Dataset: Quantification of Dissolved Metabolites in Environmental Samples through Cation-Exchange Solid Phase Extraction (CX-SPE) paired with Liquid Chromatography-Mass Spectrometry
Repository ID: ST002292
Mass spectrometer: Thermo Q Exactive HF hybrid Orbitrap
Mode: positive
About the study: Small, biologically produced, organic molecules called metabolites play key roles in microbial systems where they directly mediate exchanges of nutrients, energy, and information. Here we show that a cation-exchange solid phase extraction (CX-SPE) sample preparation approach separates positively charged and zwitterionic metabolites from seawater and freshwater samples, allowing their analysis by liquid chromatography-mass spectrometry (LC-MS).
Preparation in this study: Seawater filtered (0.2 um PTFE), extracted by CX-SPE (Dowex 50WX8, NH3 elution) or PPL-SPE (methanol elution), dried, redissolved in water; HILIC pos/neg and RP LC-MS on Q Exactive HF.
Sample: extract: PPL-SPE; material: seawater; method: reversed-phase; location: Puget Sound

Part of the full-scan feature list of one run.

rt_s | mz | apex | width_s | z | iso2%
59 | 260.002 | 1.2e5 | 20 | - | -
59 | 185.165 | 1.0e5 | 2 | - | -
59 | 147.044 | 8.5e4 | 2 | - | -
59 | 119.050 | 8.5e4 | 1 | - | -
59 | 337.140 | 7.3e4 | 4 | - | -
59 | 238.119 | 7.0e4 | 5 | - | -
60 | 200.165 | 1.8e5 | 3 | - | -
60 | 247.116 | 1.1e5 | 1 | - | -
60 | 161.598 | 1.0e5 | 1 | - | -
60 | 130.065 | 8.0e4 | 5 | - | -
60 | 240.160 | 1.2e5 | 3 | - | -
60 | 184.097 | 1.2e5 | 13 | - | -
60 | 245.161 | 1.0e5 | 2 | - | -
60 | 336.166 | 9.3e4 | 2 | - | -
60 | 298.165 | 8.3e4 | 2 | - | -
60 | 375.188 | 8.2e4 | 2 | - | -
60 | 130.967 | 7.6e4 | 4 | - | -
60 | 151.950 | 6.4e4 | 7 | - | -
60 | 237.087 | 2.6e5 | 5 | - | -
60 | 297.109 | 2.4e5 | 18 | - | -
60 | 195.077 | 1.9e5 | 3 | - | -
60 | 339.119 | 1.8e5 | 37 | - | -
60 | 250.108 | 1.5e5 | 16 | - | -
60 | 166.050 | 1.4e5 | 2 | - | -
60 | 144.066 | 1.3e5 | 11 | - | -
60 | 143.070 | 1.3e5 | 12 | - | -
60 | 124.041 | 1.2e5 | 11 | - | -
60 | 215.060 | 1.0e5 | 2 | - | -
60 | 339.156 | 8.1e4 | 3 | - | -
61 | 242.103 | 2.1e5 | 3 | - | -
61 | 156.984 | 1.4e5 | 8 | - | -
61 | 331.198 | 1.0e5 | 2 | - | -
61 | 141.007 | 9.8e4 | 7 | - | -
61 | 249.124 | 7.0e4 | 3 | - | -
61 | 395.109 | 6.7e4 | 3 | - | -
61 | 153.055 | 1.4e5 | 22 | - | -
61 | 183.113 | 1.2e5 | 12 | - | -
61 | 110.097 | 1.1e5 | 3 | - | -
61 | 351.119 | 9.3e4 | 51 | - | -
61 | 308.125 | 7.5e4 | 5 | - | -
61 | 115.958 | 7.4e4 | 3 | - | -
61 | 200.973 | 6.6e4 | 4 | - | -
61 | 140.071 | 3.4e5 | 3 | - | -
61 | 158.154 | 1.7e5 | 3 | - | -
61 | 252.123 | 1.6e5 | 12 | - | -
61 | 93.045 | 1.4e5 | 2 | - | -
61 | 155.070 | 1.3e5 | 13 | - | -
61 | 189.033 | 1.2e5 | 2 | - | -
61 | 286.165 | 8.9e4 | 3 | - | -
61 | 202.071 | 8.8e4 | 3 | - | -
61 | 246.098 | 8.0e4 | 4 | - | -
61 | 154.123 | 6.9e4 | 1 | - | -
62 | 196.133 | 1.1e5 | 10 | - | -
62 | 181.061 | 1.0e5 | 2 | - | -
62 | 308.150 | 7.3e4 | 4 | - | -
62 | 174.113 | 7.1e4 | 4 | - | -
62 | 246.109 | 4.5e5 | 4 | - | -
62 | 186.149 | 2.6e5 | 3 | - | -
62 | 215.139 | 2.2e5 | 5 | - | -
62 | 228.160 | 1.8e5 | 3 | - | -
62 | 120.081 | 9.0e4 | 4 | - | -
62 | 251.139 | 6.7e4 | 2 | - | -
62 | 150.078 | 1.3e5 | 2 | - | -
62 | 276.145 | 1.1e5 | 5 | - | -
62 | 286.177 | 9.0e4 | 3 | - | -
62 | 338.135 | 8.6e4 | 8 | - | -
62 | 127.051 | 8.2e4 | 3 | - | -
62 | 199.060 | 6.7e4 | 2 | - | -
63 | 179.082 | 3.3e5 | 3 | - | -
63 | 269.089 | 2.0e5 | 2 | - | -
63 | 141.034 | 1.9e5 | 2 | - | -
63 | 183.077 | 1.5e5 | 5 | - | -
63 | 245.150 | 8.5e4 | 2 | - | -
63 | 256.130 | 8.2e4 | 5 | - | -
63 | 208.133 | 1.6e5 | 4 | - | -
63 | 192.087 | 1.3e5 | 2 | - | -
63 | 203.103 | 1.0e5 | 2 | - | -
63 | 370.114 | 7.7e4 | 5 | - | -
63 | 294.134 | 6.8e4 | 3 | - | -
63 | 231.134 | 6.5e4 | 1 | - | -
63 | 129.091 | 2.4e5 | 3 | - | -
63 | 124.076 | 2.3e5 | 13 | - | -
63 | 169.084 | 1.5e5 | 2 | - | -
63 | 150.055 | 1.2e5 | 2 | - | -
63 | 304.103 | 9.1e4 | 10 | - | -
63 | 379.114 | 8.0e4 | 3 | - | -
63 | 90.948 | 7.1e4 | 3 | - | -
64 | 196.028 | 4.7e5 | 2 | - | -
64 | 205.029 | 2.9e5 | 2 | - | -
64 | 119.031 | 2.2e5 | 2 | - | -
64 | 128.037 | 2.1e5 | 2 | - | -
64 | 173.012 | 2.1e5 | 3 | - | -
64 | 177.034 | 1.7e5 | 2 | - | -
64 | 107.523 | 1.5e5 | 2 | - | -
64 | 251.103 | 1.5e5 | 10 | - | -
64 | 209.129 | 1.3e5 | 3 | - | -
64 | 116.529 | 1.3e5 | 2 | - | -
64 | 238.144 | 1.1e5 | 13 | - | -
64 | 139.544 | 1.1e5 | 1 | - | -
64 | 237.055 | 9.4e4 | 2 | - | -
